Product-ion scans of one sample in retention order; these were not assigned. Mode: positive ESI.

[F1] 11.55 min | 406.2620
95.0848,0.041 / 124.0867,0.050 / 136.0425,0.199 / 182.0477,1.000 / 183.0500,0.065 / 341.2077,0.047 / 406.2634,0.156

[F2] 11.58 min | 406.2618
124.0870,0.059 / 136.0422,0.220 / 182.0476,1.000 / 183.0497,0.064 / 184.0447,0.040 / 406.2612,0.141

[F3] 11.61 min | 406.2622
124.0866,0.069 / 136.0424,0.178 / 182.0481,1.000 / 183.0503,0.049 / 406.2629,0.178

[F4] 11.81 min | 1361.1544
281.1911,0.021 / 423.2140,0.069 / 427.1131,0.078 / 483.2364,0.036 / 487.1343,0.021 / 551.1257,0.096 / 552.1301,0.024 / 611.1475,0.403 / 612.1509,0.110 / 688.1193,0.044 / 691.0740,1.000 / 692.0770,0.277 / 693.0718,0.959 / 694.0748,0.257 / 695.0790,0.038 / 1359.1555,0.031 / 1361.1586,0.052

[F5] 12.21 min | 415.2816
85.0286,0.160 / 415.2814,1.000

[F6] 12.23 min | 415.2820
85.0284,0.343 / 415.2821,1.000

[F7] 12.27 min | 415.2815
85.0287,0.477 / 415.2818,1.000

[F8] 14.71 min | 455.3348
85.0287,0.097 / 455.3341,1.000

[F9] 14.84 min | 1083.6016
119.0858,0.106 / 531.2758,0.057 / 532.2790,0.055 / 553.2568,0.321 / 554.2597,0.099 / 691.3140,1.000 / 692.3176,0.362 / 693.3209,0.053

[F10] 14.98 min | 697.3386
115.0872,0.032 / 147.1170,0.052 / 239.0473,0.035 / 337.0243,0.161 / 393.0868,0.277 / 394.0902,0.044 / 469.1190,0.042 / 525.1808,0.250 / 526.1846,0.054 / 581.2441,0.527 / 582.2482,0.174 / 583.2525,0.027 / 637.3059,1.000 / 638.3091,0.394 / 639.3122,0.081 / 659.2881,0.626 / 660.2917,0.080 / 697.3391,0.028

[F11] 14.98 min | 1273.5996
525.1804,0.019 / 581.2430,0.369 / 582.2467,0.119 / 583.2505,0.019 / 637.3059,1.000 / 638.3090,0.362 / 639.3110,0.078 / 640.3127,0.011 / 1273.6023,0.116

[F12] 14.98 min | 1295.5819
204.0868,0.020 / 581.2415,0.018 / 637.3066,0.281 / 638.3104,0.140 / 639.3124,0.035 / 654.3339,0.044 / 655.3375,0.020 / 659.2880,1.000 / 660.2919,0.359 / 661.2958,0.067 / 675.2588,0.018 / 677.2990,0.019 / 977.4384,0.023 / 977.9382,0.022 / 1295.5853,0.066

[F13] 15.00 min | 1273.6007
581.2432,0.126 / 582.2471,0.038 / 637.3063,1.000 / 637.4934,0.011 / 638.3095,0.382 / 639.3118,0.083 / 640.3143,0.012 / 1273.6028,0.143

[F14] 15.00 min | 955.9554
525.1810,0.021 / 581.2433,0.282 / 582.2467,0.085 / 583.2506,0.017 / 637.3057,1.000 / 638.3092,0.358 / 639.3121,0.083 / 640.3148,0.014

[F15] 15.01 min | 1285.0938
503.4460,0.021 / 581.2438,0.088 / 582.2458,0.024 / 637.3058,1.000 / 638.3091,0.335 / 639.3110,0.079 / 654.3336,0.029 / 659.2873,0.495 / 660.2913,0.195 / 661.2943,0.032 / 966.4493,0.019 / 966.9507,0.025 / 1273.6028,0.053 / 1274.6064,0.043 / 1275.6052,0.016

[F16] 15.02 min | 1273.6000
581.2437,0.150 / 582.2474,0.046 / 637.3062,1.000 / 637.4927,0.011 / 638.3094,0.417 / 639.3123,0.091 / 640.3145,0.013 / 1273.6027,0.132

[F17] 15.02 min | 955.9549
525.1806,0.020 / 581.2433,0.272 / 582.2466,0.087 / 583.2498,0.019 / 637.3057,1.000 / 638.3095,0.356 / 639.3124,0.081 / 640.3152,0.013

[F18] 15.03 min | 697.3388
147.1168,0.061 / 239.0483,0.025 / 295.1093,0.023 / 337.0241,0.161 / 338.0285,0.018 / 393.0879,0.254 / 394.0900,0.047 / 469.1187,0.050 / 525.1805,0.265 / 526.1851,0.064 / 581.2440,0.507 / 582.2478,0.178 / 583.2498,0.032 / 637.3063,1.000 / 638.3099,0.368 / 639.3121,0.074 / 659.2883,0.450 / 660.2917,0.054 / 697.3386,0.030

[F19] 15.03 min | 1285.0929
503.4478,0.020 / 581.2443,0.086 / 582.2482,0.029 / 637.3062,1.000 / 638.3100,0.372 / 639.3135,0.082 / 654.3325,0.035 / 659.2882,0.513 / 660.2926,0.180 / 661.2947,0.035 / 966.4474,0.021 / 966.9503,0.021 / 1273.6022,0.065 / 1274.6074,0.048

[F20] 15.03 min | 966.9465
581.2443,0.278 / 582.2477,0.085 / 637.3062,1.000 / 638.3095,0.366 / 639.3121,0.087 / 654.3332,0.080 / 655.3361,0.033 / 659.2880,0.622 / 660.2919,0.219 / 661.2946,0.045 / 966.9479,0.099

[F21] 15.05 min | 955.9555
525.1807,0.024 / 581.2430,0.299 / 582.2468,0.096 / 583.2498,0.018 / 637.3057,1.000 / 638.3091,0.360 / 639.3118,0.082 / 640.3151,0.012

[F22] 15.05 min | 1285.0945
204.0863,0.030 / 503.4472,0.040 / 581.2411,0.090 / 637.3048,1.000 / 638.3090,0.321 / 639.3122,0.076 / 644.4658,0.030 / 654.3318,0.036 / 659.2874,0.519 / 660.2902,0.186 / 661.2955,0.038 / 1273.6047,0.065 / 1274.6096,0.040

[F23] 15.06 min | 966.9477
581.2437,0.277 / 582.2462,0.103 / 637.3054,1.000 / 638.3092,0.372 / 639.3141,0.074 / 654.3322,0.080 / 659.2876,0.603 / 660.2913,0.193 / 661.2935,0.054 / 966.9501,0.106

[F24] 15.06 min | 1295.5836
204.0863,0.017 / 637.3058,0.258 / 638.3097,0.134 / 639.3116,0.040 / 654.3322,0.046 / 655.3361,0.029 / 659.2877,1.000 / 659.7874,0.019 / 660.2913,0.343 / 661.2947,0.064 / 677.2973,0.022 / 977.4376,0.021 / 977.9432,0.015 / 1295.5859,0.069

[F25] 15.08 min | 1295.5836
204.0855,0.044 / 637.3053,0.215 / 638.3092,0.137 / 639.3116,0.025 / 654.3331,0.038 / 655.3363,0.033 / 659.2870,1.000 / 660.2905,0.344 / 661.2952,0.070 / 677.2983,0.022 / 1295.5846,0.066

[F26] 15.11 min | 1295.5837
204.0868,0.080 / 581.2408,0.041 / 637.3055,0.144 / 638.3083,0.120 / 654.3317,0.051 / 659.2868,1.000 / 660.2891,0.339 / 661.2928,0.074 / 1295.5826,0.082

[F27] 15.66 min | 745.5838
184.0734,0.346 / 254.1437,0.048 / 267.2678,0.065 / 341.3057,0.073 / 381.2967,0.570 / 382.3011,1.000 / 383.3035,0.722 / 384.3053,0.225 / 566.4290,0.240 / 566.9293,0.153 / 567.4292,0.125 / 567.9263,0.085 / 603.5342,0.074

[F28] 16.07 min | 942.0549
126.0542,0.059 / 168.0653,0.044 / 186.0760,0.049 / 204.0864,0.260 / 278.8827,0.054 / 282.2786,1.000 / 283.2817,0.187 / 376.9493,0.221 / 378.9470,0.457 / 379.9503,0.046 / 380.9454,0.181 / 403.9597,0.055 / 405.9590,0.099 / 601.1629,0.189 / 602.1662,0.065 / 603.1606,0.420 / 604.1655,0.112 / 605.1599,0.169 / 628.1727,0.077 / 630.1723,0.206 / 631.1752,0.052 / 632.1701,0.079

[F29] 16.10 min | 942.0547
126.0550,0.052 / 186.0757,0.052 / 204.0857,0.193 / 278.8822,0.047 / 282.2784,1.000 / 283.2816,0.191 / 294.8780,0.043 / 376.9492,0.187 / 378.9471,0.408 / 379.9502,0.047 / 380.9448,0.176 / 405.9582,0.103 / 601.1631,0.193 / 602.1650,0.071 / 603.1611,0.407 / 604.1643,0.111 / 605.1590,0.182 / 606.1623,0.042 / 628.1754,0.072 / 630.1725,0.140 / 631.1749,0.053 / 632.1705,0.077

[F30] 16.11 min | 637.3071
147.1170,0.174 / 260.9926,0.073 / 337.0226,0.299 / 393.0857,0.386 / 394.0895,0.075 / 637.3042,1.000

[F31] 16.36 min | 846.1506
95.0857,0.033 / 126.0546,0.042 / 184.0732,0.604 / 185.0762,0.030 / 186.0766,0.037 / 198.9758,0.055 / 200.9728,0.037 / 204.0865,0.145 / 282.2787,1.000 / 283.2823,0.184 / 376.9495,0.211 / 378.9475,0.379 / 379.9520,0.040 / 380.9453,0.115 / 601.1612,0.076 / 603.1609,0.106 / 604.1625,0.033 / 605.1603,0.040 / 844.1524,0.042 / 846.1514,0.125

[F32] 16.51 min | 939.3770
119.0858,0.038 / 126.0539,0.047 / 138.0543,0.040 / 184.0720,0.042 / 186.0764,0.057 / 204.0867,0.191 / 494.2172,0.045 / 918.3969,0.062 / 919.3967,0.031 / 939.3740,1.000

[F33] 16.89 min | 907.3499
119.0856,0.044 / 184.0724,0.070 / 886.3723,0.040 / 907.3489,1.000

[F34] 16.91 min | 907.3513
119.0857,0.041 / 184.0731,0.104 / 886.3715,0.042 / 887.3751,0.024 / 907.3483,1.000

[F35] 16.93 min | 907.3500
119.0856,0.055 / 184.0737,0.207 / 886.3697,0.042 / 907.3493,1.000

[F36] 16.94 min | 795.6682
184.0733,0.353 / 185.0768,0.026 / 186.0765,0.025 / 204.0859,0.050 / 409.3289,1.000 / 410.3324,0.248 / 411.3349,0.038

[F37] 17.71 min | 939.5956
184.0724,0.149 / 415.1758,0.055 / 935.6440,0.066 / 939.5944,1.000

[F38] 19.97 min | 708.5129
439.2045,0.214 / 440.2065,0.055 / 495.2667,1.000 / 496.2689,0.341 / 497.2760,0.047 / 551.3298,0.624 / 552.3333,0.203 / 553.3338,0.049 / 607.3936,0.154 / 608.3965,0.064 / 663.4545,0.496 / 664.4579,0.219 / 665.4614,0.045 / 708.5128,0.700

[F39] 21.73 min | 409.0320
86.0973,0.611 / 87.1001,0.039 / 407.0332,0.413 / 409.0313,1.000

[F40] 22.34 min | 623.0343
393.9715,0.280 / 475.9924,0.297 / 477.9919,0.348 / 540.0060,0.891 / 558.0170,0.320 / 623.0333,1.000

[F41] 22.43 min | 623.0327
393.9702,0.332 / 455.9883,0.370 / 475.9924,0.349 / 477.9901,0.466 / 540.0066,0.917 / 558.0161,0.400 / 623.0336,1.000

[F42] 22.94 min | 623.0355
393.9702,0.284 / 455.9879,0.245 / 475.9945,0.255 / 477.9901,0.321 / 540.0060,0.735 / 558.0195,0.271 / 623.0334,1.000

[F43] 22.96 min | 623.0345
393.9694,0.279 / 477.9905,0.352 / 540.0078,0.730 / 558.0182,0.237 / 623.0322,1.000

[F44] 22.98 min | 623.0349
331.9526,0.205 / 393.9710,0.215 / 477.9901,0.304 / 540.0052,0.650 / 558.0173,0.261 / 623.0326,1.000

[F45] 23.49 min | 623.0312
393.9709,0.355 / 455.9872,0.286 / 477.9914,0.435 / 540.0061,0.730 / 558.0178,0.422 / 623.0314,1.000

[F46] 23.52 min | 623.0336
393.9716,0.398 / 475.9932,0.337 / 477.9889,0.415 / 540.0067,1.000 / 558.0162,0.330 / 623.0311,0.879

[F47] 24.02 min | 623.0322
393.9711,0.273 / 477.9901,0.314 / 540.0054,0.791 / 558.0160,0.361 / 623.0338,1.000

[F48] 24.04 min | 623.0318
393.9711,0.480 / 477.9878,0.485 / 540.0058,0.811 / 558.0148,0.303 / 623.0316,1.000

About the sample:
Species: Pseudoceratina (sponge)
Material: frozen sponge tissue
Method: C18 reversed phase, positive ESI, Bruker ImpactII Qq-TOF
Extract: dichloromethane-methanol (1:1)
Title: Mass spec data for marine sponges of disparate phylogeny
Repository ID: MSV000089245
